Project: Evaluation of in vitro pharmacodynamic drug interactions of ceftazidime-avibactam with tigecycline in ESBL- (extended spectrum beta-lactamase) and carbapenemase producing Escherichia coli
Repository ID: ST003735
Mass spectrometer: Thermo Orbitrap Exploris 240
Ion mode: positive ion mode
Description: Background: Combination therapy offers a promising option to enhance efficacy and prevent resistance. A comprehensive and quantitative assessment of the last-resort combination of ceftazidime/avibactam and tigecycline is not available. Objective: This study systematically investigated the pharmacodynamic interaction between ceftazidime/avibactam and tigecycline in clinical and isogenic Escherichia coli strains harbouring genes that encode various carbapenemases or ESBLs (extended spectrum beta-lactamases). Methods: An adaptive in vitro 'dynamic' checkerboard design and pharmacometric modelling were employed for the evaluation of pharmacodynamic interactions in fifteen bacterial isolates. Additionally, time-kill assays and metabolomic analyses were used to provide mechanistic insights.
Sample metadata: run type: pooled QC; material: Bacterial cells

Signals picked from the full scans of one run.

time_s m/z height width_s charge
382 719.4170 4.7e6 6 1
382 157.0969 1.3e6 7 -
382 472.2756 9.8e5 7 -
382 645.4171 6.0e5 7 -
382 238.1200 5.9e5 5 -
382 194.0809 5.8e5 6 -
383 398.1683 6.1e6 7 1
383 382.1944 5.5e6 8 1
383 380.1924 2.4e6 8 1
383 90.0548 2.4e6 30 -
383 741.3989 1.2e6 7 1
383 212.0374 1.1e6 7 -
383 444.2446 9.7e5 10 -
383 575.3474 8.5e5 8 1
384 74.0599 2.5e6 10 -
384 288.1914 1.1e6 18 1
384 638.3382 1.0e6 8 1
384 592.3542 9.3e5 7 1
384 238.1071 9.2e5 7 -
385 281.1492 4.1e6 7 1
385 74.0586 8.3e5 12 -
386 74.0599 2.4e6 6 -
386 234.1464 1.8e6 11 -
386 126.0772 1.8e6 6 -
386 271.1052 1.4e6 7 -
386 187.1439 5.1e6 14 1
386 255.1312 3.5e6 9 1
386 366.2022 1.5e6 6 1
386 499.2757 1.2e6 9 1
386 530.3175 7.8e5 19 -
387 397.2554 8.5e5 12 1
388 414.1666 6.5e5 5 -
390 456.2446 1.6e6 8 1
390 97.0759 6.1e5 16 -
391 387.2597 8.0e5 6 -
391 488.2529 7.8e5 19 -
391 419.2497 7.6e5 10 -
392 521.2711 2.0e6 6 1
392 346.1969 1.3e6 13 1
392 462.2319 1.1e6 9 1
392 313.1213 9.9e5 6 -
392 556.3331 7.9e5 11 -
392 214.1548 7.8e5 13 -
393 314.2183 7.3e6 19 1
393 376.1862 2.5e6 7 1
393 148.0966 1.5e6 18 -
393 76.0940 1.5e6 7 -
393 241.1544 1.1e6 45 -
393 416.1787 1.1e6 6 1
393 199.1075 1.1e6 14 -
393 432.1528 9.1e5 6 -
393 598.3180 6.5e5 9 -
394 118.0827 1.8e6 11 -
394 455.2494 1.0e6 8 1
394 353.1792 9.1e5 6 -
394 118.1031 6.6e5 5 -
395 331.1971 3.7e6 7 1
395 412.1822 1.9e6 6 1
395 369.1530 8.4e5 6 -
395 175.1075 7.5e5 9 -
395 478.2056 6.4e5 9 -
396 448.2760 2.1e6 6 1
396 245.1605 2.0e6 6 -
396 529.2609 1.2e6 6 1
396 118.0683 1.2e6 6 -
397 286.1757 6.7e6 13 -
397 529.2971 3.3e6 7 1
397 518.3177 1.3e6 10 1
397 317.1896 1.2e6 27 -
397 435.2808 1.0e6 6 -
397 403.2545 9.7e5 6 -
397 516.3021 6.7e5 7 -
397 500.3070 6.4e5 10 -
397 421.2652 2.6e6 7 1
397 119.0830 1.7e6 11 -
397 405.1557 1.4e6 7 -
397 83.0490 1.4e6 7 -
397 82.0650 7.0e5 6 -
397 477.2912 6.2e5 6 -
397 607.3647 5.9e5 6 -
397 551.2792 5.8e5 7 1
398 326.1681 3.5e6 7 1
398 342.1422 3.0e6 7 1
398 308.1576 1.4e6 7 -
398 324.1315 9.1e5 7 -
398 84.0806 6.9e5 18 -
398 401.2027 6.4e5 8 -
399 359.1443 1.6e6 6 -
399 354.1422 1.4e6 7 -
399 401.1550 1.3e6 6 -
399 661.3753 1.1e6 5 -
399 287.1791 1.0e6 13 -
399 476.2238 8.0e5 6 -
399 340.1838 6.9e5 8 -
399 445.2651 6.6e5 5 -
399 425.1790 6.5e5 7 -
399 433.2652 6.3e5 7 -
399 673.3753 5.8e5 6 -
400 318.2019 5.6e6 11 1
400 300.2026 4.6e6 9 1
